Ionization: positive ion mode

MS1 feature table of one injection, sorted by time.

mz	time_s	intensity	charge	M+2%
111.985	233	1.2e1	-	-
177.055	234	4.2e1	-	-
548.135	234	3.1e1	-	-
114.974	234	1.0e1	-	-
127.041	235	8.6e0	-	-
169.052	235	1.9e1	-	-
186.958	235	1.7e1	-	-
1229.206	235	1.7e1	-	-
667.083	236	2.5e1	-	-
434.268	236	1.5e1	-	-
627.152	236	3.5e1	-	-
635.109	236	2.5e1	-	-
636.103	236	1.2e1	-	-
448.094	236	1.0e1	-	-
333.040	237	2.1e1	-	-
611.702	237	8.1e0	-	-
114.980	238	7.1e0	-	-
158.003	238	2.9e1	-	-
139.025	238	8.1e0	-	-
143.038	238	8.1e0	-	-
100.505	238	7.1e0	-	-
117.937	239	8.1e0	-	-
727.203	239	5.0e1	-	-
186.953	239	2.4e1	-	-
128.953	240	3.6e1	-	-
547.145	240	2.2e1	-	-
145.934	240	1.0e1	-	-
111.019	241	3.0e1	-	-
112.017	241	1.3e1	-	-
612.153	242	3.6e1	-	-
114.972	242	1.2e1	-	-
130.968	242	4.1e1	-	-
339.104	243	1.1e1	-	-
127.039	243	1.9e1	-	-
141.959	244	4.2e1	-	-
619.067	244	5.7e1	-	-
1131.290	244	3.9e1	-	-
590.119	244	1.0e1	-	-
592.608	245	4.3e1	2	-
1746.343	245	4.3e1	1	-
445.114	245	3.3e1	-	-
1153.274	245	2.8e1	-	-
1749.324	245	2.3e1	-	-
709.059	245	1.3e1	-	-
1167.247	245	1.2e1	-	-
568.316	245	3.1e1	-	-
529.119	245	2.1e1	-	-
1152.272	245	2.1e1	-	-
551.137	246	4.2e1	-	-
158.001	246	2.7e1	-	-
471.266	246	7.1e0	-	-
311.037	247	1.0e1	-	-
1067.154	247	5.3e1	-	-
603.115	247	3.7e1	-	-
1630.303	248	1.7e1	-	-
503.021	248	3.4e1	-	-
110.019	249	1.6e1	-	-
487.069	249	1.1e1	-	-
154.998	249	1.0e1	-	-
100.506	249	7.1e0	-	-
157.999	250	2.5e1	-	-
177.057	250	1.7e1	-	-
567.618	250	1.9e1	-	-
322.177	251	3.4e1	-	-
141.957	251	3.0e1	-	-
1183.201	251	2.6e1	-	-
583.128	251	5.5e1	-	-
549.125	251	4.2e1	-	-
603.106	251	1.7e1	-	-
112.017	251	1.3e1	-	-
533.131	252	3.0e1	-	-
548.150	252	2.4e1	-	-
112.957	252	1.0e1	-	-
186.953	253	2.6e1	-	-
143.036	253	8.1e0	-	-
757.215	253	3.0e1	-	-
114.976	253	8.4e0	-	-
102.095	253	8.1e0	-	-
141.960	254	3.9e1	-	-
611.167	254	2.5e1	-	-
145.929	254	1.1e1	-	-
1113.189	254	8.1e0	-	-
461.106	255	3.0e1	-	-
143.962	255	8.7e0	-	-
237.189	256	4.3e1	-	-
581.147	256	1.9e1	-	-
529.040	258	4.4e1	-	-
633.117	258	3.3e1	-	-
1190.310	258	2.4e1	-	-
620.120	258	1.1e1	-	-
540.576	258	1.0e1	-	-
552.305	258	4.8e1	-	-
1836.382	258	3.4e1	-	-
332.195	258	1.9e1	-	-
646.077	258	1.9e1	-	-
601.187	258	1.7e1	-	-
694.073	258	1.3e1	-	-
528.046	258	1.1e1	-	-
317.060	258	1.0e1	-	-
739.080	258	7.1e0	-	-
594.144	259	2.2e1	-	-
325.041	259	1.9e1	-	-
660.062	259	7.1e0	-	-
946.669	259	9.1e0	-	-
287.056	260	1.6e1	-	-
612.163	261	1.1e1	-	-
186.955	261	2.8e1	-	-
321.101	261	1.1e1	-	-
114.974	261	1.0e1	-	-
113.964	262	5.7e1	-	-
580.161	262	5.1e1	-	-
130.008	262	1.2e1	-	-
115.962	263	1.3e1	-	-
613.159	263	8.1e0	-	-
143.966	263	7.1e0	-	-
111.019	263	3.4e1	-	-
577.157	263	3.3e1	-	-
401.153	264	5.9e1	-	-
179.072	264	5.8e1	-	-
586.253	264	4.2e1	-	-
577.144	264	3.2e1	-	-
568.211	264	3.1e1	-	-
110.017	264	1.2e1	-	-
197.080	264	3.2e1	-	-
186.958	264	2.4e1	-	-
395.094	264	1.2e1	-	-
112.012	265	1.0e1	-	-
630.322	266	1.6e1	-	-
102.011	267	1.4e1	-	-
114.968	267	1.0e1	-	-
1213.236	267	4.7e1	-	-
562.088	268	2.2e1	-	-
557.119	268	5.1e1	-	-
155.036	269	3.3e1	-	-
130.006	269	1.4e1	-	-
111.988	269	1.3e1	-	-
736.737	269	3.3e1	-	-
112.016	270	1.7e1	-	-
169.977	270	1.0e1	-	-
115.966	271	1.2e1	-	-
514.903	271	1.1e1	-	-
145.926	271	1.0e1	-	-
110.020	272	1.6e1	-	-
143.038	272	9.1e0	-	-
130.967	273	5.2e1	-	-
279.169	273	4.6e1	-	-
186.959	273	2.9e1	-	-
112.011	273	1.5e1	-	-
449.096	273	1.0e1	-	-
182.991	274	1.1e1	-	-
112.955	274	1.0e1	-	-
415.103	274	4.9e1	-	-
394.194	275	1.9e1	-	-
611.168	276	3.1e1	-	-
158.004	276	3.0e1	-	-
465.119	276	2.3e1	-	-
114.971	276	1.1e1	-	-
145.044	276	1.1e1	-	-
159.960	276	1.1e1	-	-
127.040	277	1.2e1	-	-
102.093	277	1.1e1	-	-
128.952	277	4.5e1	-	-
159.964	277	9.1e0	-	-
370.244	278	5.9e1	-	-
163.131	278	3.4e1	-	-
100.510	278	1.1e1	-	-
356.226	278	3.5e1	-	-
370.239	279	5.6e1	-	-
577.167	279	3.4e1	-	-
154.990	279	1.7e1	-	-
609.152	280	5.4e1	-	-
757.196	280	2.8e1	-	-
543.191	280	2.6e1	-	-
130.011	280	1.0e1	-	-
387.116	281	8.1e0	-	-
102.011	281	1.5e1	-	-
916.226	283	5.3e1	-	-
546.036	283	4.9e1	-	-
381.100	283	4.1e1	-	-
485.087	283	3.6e1	-	-
351.085	283	3.3e1	-	-
541.065	283	2.7e1	-	-
110.017	283	1.7e1	-	-
542.054	283	1.5e1	-	-
549.060	283	1.4e1	-	-
445.107	284	4.7e1	-	-
562.053	284	2.3e1	1	-
143.955	284	1.0e1	-	-
445.114	284	2.6e1	-	-
145.925	285	7.8e0	-	-
419.103	285	5.3e1	-	-
685.167	285	1.0e1	-	-
698.727	286	1.5e1	-	-
625.175	287	2.5e1	-	-
102.095	287	1.4e1	-	-
535.140	287	1.1e1	-	-
325.105	288	1.0e1	-	-
112.016	288	2.0e1	-	-
100.505	288	9.1e0	-	-
159.965	289	1.3e1	-	-
111.019	289	3.4e1	-	-
158.000	289	2.6e1	-	-
158.010	290	1.8e1	-	-
758.353	290	1.7e1	-	-
767.300	290	1.5e1	-	-
115.965	290	1.4e1	-	-
855.128	291	2.6e1	-	-
977.255	291	2.6e1	-	-
576.058	292	5.6e1	-	-
357.095	292	4.6e1	-	-
804.205	292	4.3e1	-	-
547.096	292	1.9e1	-	-
476.778	292	2.0e1	-	-
567.156	293	4.7e1	-	-
568.152	293	9.6e0	-	-
1299.252	293	7.1e0	-	-
826.117	293	3.6e1	-	-
447.126	293	1.8e1	-	-
1541.411	293	1.8e1	-	-
177.058	294	4.4e1	-	-
1300.234	294	3.9e1	1	-
770.209	294	2.8e1	-	-
117.935	294	9.1e0	-	-
770.423	294	8.1e0	-	-
824.124	294	5.0e1	-	-
946.292	294	3.3e1	-	-
413.069	294	2.4e1	-	-
433.128	295	1.0e1	-	-
656.181	295	5.1e1	-	-
385.127	295	2.7e1	-	-
578.147	296	1.3e1	-	-
364.223	296	3.2e1	-	-
111.020	297	3.7e1	-	-
102.017	298	1.4e1	-	-
114.970	298	1.1e1	-	-
102.092	298	7.1e0	-	-
141.961	298	4.6e1	-	-
112.017	298	2.1e1	-	-
130.011	299	1.6e1	-	-
145.924	299	8.1e0	-	-
177.054	299	1.5e1	-	-
347.076	300	3.4e1	-	-
671.189	300	5.7e1	-	-
110.021	301	1.0e1	-	-
154.995	302	2.1e1	-	-
510.238	302	2.4e1	-	-
189.093	302	1.9e1	-	-
112.957	302	1.5e1	-	-
447.132	303	1.3e1	-	-
141.957	303	3.8e1	-	-
364.220	303	1.7e1	-	-
156.968	303	1.3e1	-	-
545.203	303	8.1e0	-	-
186.956	304	3.9e1	-	-
100.505	304	1.0e1	-	-
501.184	304	1.8e1	-	-
130.967	305	5.7e1	-	-
311.128	305	1.6e1	-	-
182.985	305	1.3e1	-	-
145.932	305	8.1e0	-	-
112.015	305	1.8e1	-	-
110.017	305	1.6e1	-	-
130.009	305	1.4e1	-	-
348.079	306	2.9e1	-	-
241.884	306	7.7e0	-	-
463.153	306	3.9e1	-	-
478.116	307	5.6e1	-	-
163.064	307	4.7e1	-	-
103.041	307	2.4e1	-	-
127.040	307	4.2e1	-	-
145.053	307	3.1e1	-	-
407.181	307	1.6e1	-	-
177.058	307	1.5e1	-	-
112.013	307	1.4e1	-	-
464.146	307	1.1e1	-	-
434.120	307	1.0e1	-	-
117.933	307	7.1e0	-	-
625.159	308	2.3e1	-	-
110.019	308	1.4e1	-	-
100.510	308	1.2e1	-	-
114.973	308	1.2e1	-	-
801.208	309	4.3e1	-	-
801.231	309	4.2e1	-	-
186.956	309	3.2e1	-	-
191.138	309	9.1e0	-	-
186.959	311	3.2e1	-	-
102.093	311	1.0e1	-	-
609.175	312	3.7e1	-	-
477.286	312	5.0e1	-	-
141.959	312	4.3e1	-	-
315.235	313	3.5e1	-	-
937.256	313	2.2e1	-	-
112.958	313	1.4e1	-	-
477.138	314	2.0e1	-	-
653.152	314	9.1e0	-	-
112.015	314	2.0e1	-	-
938.287	315	9.9e0	-	-
771.193	315	2.3e1	-	-
463.114	315	2.2e1	-	-
741.180	316	5.1e1	-	-
105.033	316	3.4e1	-	-
742.174	316	1.5e1	-	-
158.006	316	2.7e1	-	-
154.996	316	1.7e1	-	-
102.088	316	8.3e0	-	-
711.171	316	7.1e0	-	-
1041.176	318	3.1e1	-	-
633.077	319	2.9e1	-	-
1017.244	319	1.4e1	-	-
1024.192	319	1.1e1	-	-
525.122	319	2.8e1	-	-
508.111	320	1.4e1	-	-
159.964	320	1.0e1	-	-
102.091	320	1.0e1	-	-
143.959	320	9.0e0	-	-
186.954	321	3.7e1	-	-
667.135	322	3.0e1	-	-
130.005	322	1.7e1	-	-
102.014	323	1.6e1	-	-
139.992	323	1.1e1	-	-
100.507	323	9.1e0	-	-
442.251	324	1.0e1	-	-
130.968	324	5.3e1	-	-
835.251	324	3.9e1	-	-
114.968	324	1.3e1	-	-
829.288	324	1.2e1	-	-
117.936	324	8.1e0	-	-
158.002	325	2.9e1	-	-
143.041	325	9.1e0	-	-
163.060	325	7.1e0	-	-
845.212	325	5.4e1	-	-
102.089	326	1.2e1	-	-
772.202	328	2.2e1	-	-
159.962	328	8.1e0	-	-
392.266	329	1.4e1	-	-
805.248	329	9.1e0	-	-
117.936	329	8.1e0	-	-
712.194	330	3.7e1	-	-
597.273	330	1.7e1	-	-
115.965	330	1.5e1	-	-
114.974	330	1.4e1	-	-
331.082	332	4.1e1	-	-
102.093	332	8.1e0	-	-
492.114	332	1.2e1	-	-
491.119	333	2.0e1	-	-
102.012	333	1.8e1	-	-
110.020	333	1.6e1	-	-
182.961	333	7.4e0	-	-
761.220	333	1.6e1	-	-
111.984	334	2.1e1	-	-
299.234	334	8.1e0	-	-
112.957	334	1.3e1	-	-
182.990	335	8.5e0	-	-
156.973	336	9.1e0	-	-
112.961	337	1.2e1	-	-
112.016	337	2.3e1	-	-
130.010	337	2.0e1	-	-
100.510	337	1.3e1	-	-
111.522	338	8.7e0	-	-
102.009	338	8.1e0	-	-
186.954	338	3.4e1	-	-
112.013	339	2.3e1	-	-
717.225	339	7.9e0	-	-
130.007	339	1.5e1	-	-
159.965	339	1.4e1	-	-
117.960	340	7.1e0	-	-
721.208	340	7.1e0	-	-
110.017	341	2.1e1	-	-
112.958	341	1.5e1	-	-
158.003	341	3.0e1	-	-
519.109	341	1.6e1	-	-
451.142	342	4.3e1	-	-
111.518	343	1.0e1	-	-
515.243	343	4.1e1	-	-
111.984	344	2.4e1	-	-
177.056	344	9.1e0	-	-
578.124	344	3.9e1	-	-
130.968	346	5.8e1	-	-
102.013	346	1.7e1	-	-
112.015	347	3.0e1	-	-
143.039	347	1.1e1	-	-
186.955	347	3.8e1	-	-
115.965	348	1.8e1	-	-
141.960	350	5.1e1	-	-
111.020	350	5.1e1	-	-
128.953	351	5.7e1	-	-
112.018	351	2.5e1	-	-
126.958	351	7.1e0	-	-
130.009	351	1.6e1	-	-
114.969	352	1.0e1	-	-
111.983	353	2.0e1	-	-
154.992	353	1.4e1	-	-
777.203	354	3.6e1	-	-
1048.323	354	2.1e1	-	-
171.992	354	1.2e1	-	-
177.058	354	9.1e0	-	-
508.159	354	1.7e1	-	-
139.987	354	1.2e1	-	-
111.519	355	9.1e0	-	-
121.030	355	4.3e1	-	-
